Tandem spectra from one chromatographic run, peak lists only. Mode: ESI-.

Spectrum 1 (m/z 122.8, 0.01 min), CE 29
58.6 5
59.9 7
77.8 9
93.0 1
102.8 3
104.0 4
104.8 11
122.8 100

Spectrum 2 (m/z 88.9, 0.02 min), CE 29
87.9 8
88.7 100

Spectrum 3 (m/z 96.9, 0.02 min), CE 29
52.7 3
96.7 100

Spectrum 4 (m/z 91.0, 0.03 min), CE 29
70.9 1
72.9 1
90.7 100

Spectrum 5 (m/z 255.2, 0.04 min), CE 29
112.9 4
122.8 2
149.9 2
193.4 2
199.4 2
209.2 6
210.1 2
211.0 22
212.3 5
226.1 5
234.6 4
236.1 23
237.1 52
238.2 11
245.7 8
252.8 2
255.2 100

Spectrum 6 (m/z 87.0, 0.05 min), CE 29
85.9 9
86.7 100

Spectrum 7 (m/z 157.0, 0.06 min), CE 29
112.0 1
113.0 4
139.1 4
157.0 100

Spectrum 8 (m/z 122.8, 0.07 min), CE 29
58.9 6
59.8 3
61.0 3
77.6 5
88.7 3
94.9 4
103.8 3
104.8 18
106.0 3
107.9 2
113.8 3
122.8 100

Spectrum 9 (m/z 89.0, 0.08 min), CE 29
58.9 1
88.8 100

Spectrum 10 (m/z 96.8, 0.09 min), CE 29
52.8 3
70.9 1
96.8 100

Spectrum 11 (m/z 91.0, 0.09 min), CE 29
89.9 14
90.8 100

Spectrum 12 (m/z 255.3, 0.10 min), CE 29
126.9 11
166.7 7
190.8 2
194.8 3
196.7 3
208.5 2
211.2 31
212.2 23
221.4 3
226.1 5
227.1 12
234.5 4
236.0 14
236.9 59
237.7 11
239.1 8
242.7 7
255.3 100

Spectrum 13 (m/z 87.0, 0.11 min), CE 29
85.9 12
86.7 100

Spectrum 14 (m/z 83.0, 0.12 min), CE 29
81.8 3
82.8 100

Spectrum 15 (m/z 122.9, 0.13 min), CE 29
77.8 9
92.9 2
93.7 6
99.9 3
103.8 7
104.8 17
122.9 100

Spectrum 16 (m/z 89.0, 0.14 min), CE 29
87.8 6
88.7 100

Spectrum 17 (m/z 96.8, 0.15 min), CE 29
52.7 4
96.7 100

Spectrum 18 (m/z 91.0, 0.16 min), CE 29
88.8 2
90.9 100

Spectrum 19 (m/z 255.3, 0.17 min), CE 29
109.0 2
125.0 6
127.1 3
143.1 3
181.1 4
195.1 6
210.2 14
211.1 21
214.5 2
219.1 4
222.0 5
228.3 11
230.9 3
234.2 3
235.1 9
236.1 9
237.2 60
238.2 17
251.9 9
255.2 100

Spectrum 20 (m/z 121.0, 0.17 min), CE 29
60.8 2
74.0 1
92.0 2
92.9 13
100.7 1
102.8 6
120.8 100

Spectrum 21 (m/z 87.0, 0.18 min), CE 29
85.8 5
86.7 100

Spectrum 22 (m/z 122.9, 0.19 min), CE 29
59.0 4
59.9 12
61.9 2
78.1 5
78.7 3
93.0 2
93.9 5
101.9 1
102.9 2
103.8 8
104.9 12
108.0 3
123.0 100

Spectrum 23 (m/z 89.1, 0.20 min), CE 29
87.9 6
88.7 100

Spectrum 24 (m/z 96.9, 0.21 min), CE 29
52.7 4
96.6 100

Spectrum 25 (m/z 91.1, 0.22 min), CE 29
70.9 1
88.9 1
90.8 100

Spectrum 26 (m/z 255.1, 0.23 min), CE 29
103.1 2
108.8 9
119.9 8
124.8 2
129.0 8
143.1 8
151.3 3
170.0 2
171.0 3
174.9 8
181.1 4
192.2 4
193.2 9
197.1 6
210.1 7
211.2 12
211.9 5
223.3 7
227.3 17
228.1 2
234.3 3
235.9 21
237.1 64
238.2 4
241.1 4
242.1 5
244.7 9
255.2 100

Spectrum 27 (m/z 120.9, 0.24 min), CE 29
60.8 2
92.0 2
92.8 14
102.8 4
120.8 100

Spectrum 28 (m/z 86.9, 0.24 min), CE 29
86.7 100

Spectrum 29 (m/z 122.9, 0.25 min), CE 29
77.9 5
78.8 11
90.0 4
93.9 1
95.8 4
103.7 10
104.7 8
105.9 1
108.0 1
122.9 100

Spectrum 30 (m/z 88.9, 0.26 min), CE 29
88.0 8
88.7 100

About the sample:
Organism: Nicotiana tabacum
Preparation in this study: Lyophilized leaf (6 mg) extracted in methanol with recovery standards on a MicroLab STAR system; split for LC and GC. LC-MS on Thermo LTQ in positive and negative ion modes.
Strain: White Burley
Material: leaf
Method: LC-MS negative ion mode, Thermo LTQ
Dataset: M-CMV infected Nicotiana tabacum
